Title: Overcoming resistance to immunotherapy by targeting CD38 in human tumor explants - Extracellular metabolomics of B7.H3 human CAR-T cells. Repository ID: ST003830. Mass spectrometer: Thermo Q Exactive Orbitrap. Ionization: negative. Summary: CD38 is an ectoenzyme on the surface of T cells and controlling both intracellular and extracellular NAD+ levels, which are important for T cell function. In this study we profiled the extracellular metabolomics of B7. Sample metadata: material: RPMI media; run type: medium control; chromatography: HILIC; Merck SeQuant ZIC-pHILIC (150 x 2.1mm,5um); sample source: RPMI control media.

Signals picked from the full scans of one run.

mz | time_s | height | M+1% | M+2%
205.035 | 186 | 3.0e5 | - | -
527.013 | 186 | 2.9e5 | - | -
165.078 | 187 | 7.4e5 | - | -
142.051 | 187 | 3.6e5 | - | -
682.210 | 188 | 7.8e5 | 45 | -
245.092 | 188 | 5.5e5 | - | -
353.084 | 188 | 4.2e5 | - | -
777.182 | 188 | 4.0e5 | 30 | -
123.902 | 188 | 4.0e5 | - | -
293.106 | 188 | 3.7e5 | - | -
165.019 | 188 | 3.4e5 | - | -
186.040 | 189 | 4.4e5 | - | -
95.025 | 189 | 3.9e5 | - | -
352.874 | 189 | 2.7e5 | - | -
357.050 | 189 | 2.7e5 | - | -
320.125 | 189 | 2.6e5 | - | -
162.902 | 189 | 2.4e5 | - | -
745.062 | 189 | 2.3e5 | 47 | -
79.955 | 189 | 2.2e5 | - | -
79.957 | 190 | 3.5e5 | - | -
218.093 | 190 | 3.2e5 | - | -
415.023 | 191 | 6.6e5 | 20 | -
707.106 | 191 | 2.5e5 | - | -
88.264 | 192 | 5.9e5 | - | -
391.004 | 192 | 5.7e5 | - | -
161.045 | 192 | 4.9e5 | - | -
648.999 | 192 | 4.4e5 | 43 | -
177.018 | 192 | 4.3e5 | - | -
365.081 | 192 | 3.2e5 | - | -
198.040 | 192 | 2.5e5 | - | -
154.014 | 194 | 5.7e5 | - | -
285.025 | 194 | 3.2e5 | - | -
353.097 | 194 | 2.4e5 | - | -
226.017 | 195 | 3.4e5 | - | -
122.024 | 195 | 3.3e5 | - | -
705.160 | 196 | 1.4e6 | 41 | -
209.056 | 196 | 4.2e5 | - | -
83.014 | 197 | 1.9e6 | 3 | -
287.040 | 197 | 2.4e5 | - | -
189.067 | 198 | 1.2e6 | 20 | -
199.024 | 198 | 5.0e5 | - | -
565.121 | 198 | 3.5e5 | - | -
223.024 | 199 | 6.8e5 | 18 | -
232.924 | 199 | 6.7e5 | - | -
300.108 | 199 | 3.0e5 | - | -
242.012 | 201 | 6.9e5 | 15 | -
379.142 | 201 | 6.7e5 | 22 | -
257.030 | 203 | 8.4e5 | 12 | -
144.066 | 203 | 6.1e5 | - | -
166.998 | 204 | 2.2e6 | 9 | -
203.001 | 204 | 3.5e5 | - | -
232.924 | 205 | 6.2e5 | - | -
217.035 | 205 | 5.9e5 | - | -
135.030 | 206 | 7.3e5 | - | -
117.019 | 206 | 6.8e5 | - | -
238.071 | 206 | 6.6e5 | - | -
161.009 | 206 | 4.0e5 | - | -
132.056 | 206 | 3.2e5 | - | -
168.030 | 208 | 3.9e5 | - | -
124.991 | 209 | 6.0e5 | - | -
133.041 | 211 | 5.5e5 | - | -
369.043 | 211 | 4.1e5 | 20 | -
139.076 | 211 | 3.6e5 | - | -
218.996 | 211 | 3.1e5 | - | -
247.543 | 212 | 2.4e5 | - | -
147.030 | 215 | 2.7e5 | - | -
255.088 | 217 | 2.5e6 | 14 | -
87.045 | 217 | 1.4e6 | 4 | -
232.924 | 217 | 9.6e5 | - | -
227.067 | 217 | 7.8e5 | 10 | -
228.051 | 217 | 7.8e5 | 11 | -
203.019 | 217 | 6.1e5 | - | -
358.104 | 217 | 4.3e5 | - | -
292.891 | 217 | 3.3e5 | - | -
165.055 | 217 | 3.0e5 | - | -
370.868 | 217 | 3.0e5 | - | -
184.061 | 217 | 2.9e5 | - | -
325.020 | 217 | 2.8e5 | - | -
180.033 | 217 | 2.3e5 | - | -
126.019 | 218 | 3.2e5 | - | -
299.040 | 218 | 2.9e5 | - | -
193.061 | 218 | 2.6e5 | - | -
313.056 | 218 | 2.5e5 | - | -
357.043 | 220 | 2.8e5 | - | -
243.050 | 222 | 3.6e5 | - | -
147.066 | 222 | 3.2e5 | - | -
212.002 | 222 | 2.8e5 | - | -
138.056 | 223 | 1.0e6 | 8 | -
420.991 | 223 | 2.9e5 | - | -
194.045 | 224 | 1.2e6 | 12 | -
149.046 | 224 | 4.2e5 | - | -
132.056 | 224 | 3.8e5 | - | -
190.048 | 224 | 3.3e5 | - | -
145.014 | 225 | 1.8e6 | - | -
166.051 | 225 | 1.0e6 | 10 | 15
345.126 | 225 | 7.9e5 | 17 | -
350.017 | 225 | 5.0e5 | 17 | -
221.030 | 225 | 4.3e5 | - | -
398.089 | 225 | 3.2e5 | - | -
368.028 | 225 | 2.7e5 | - | -
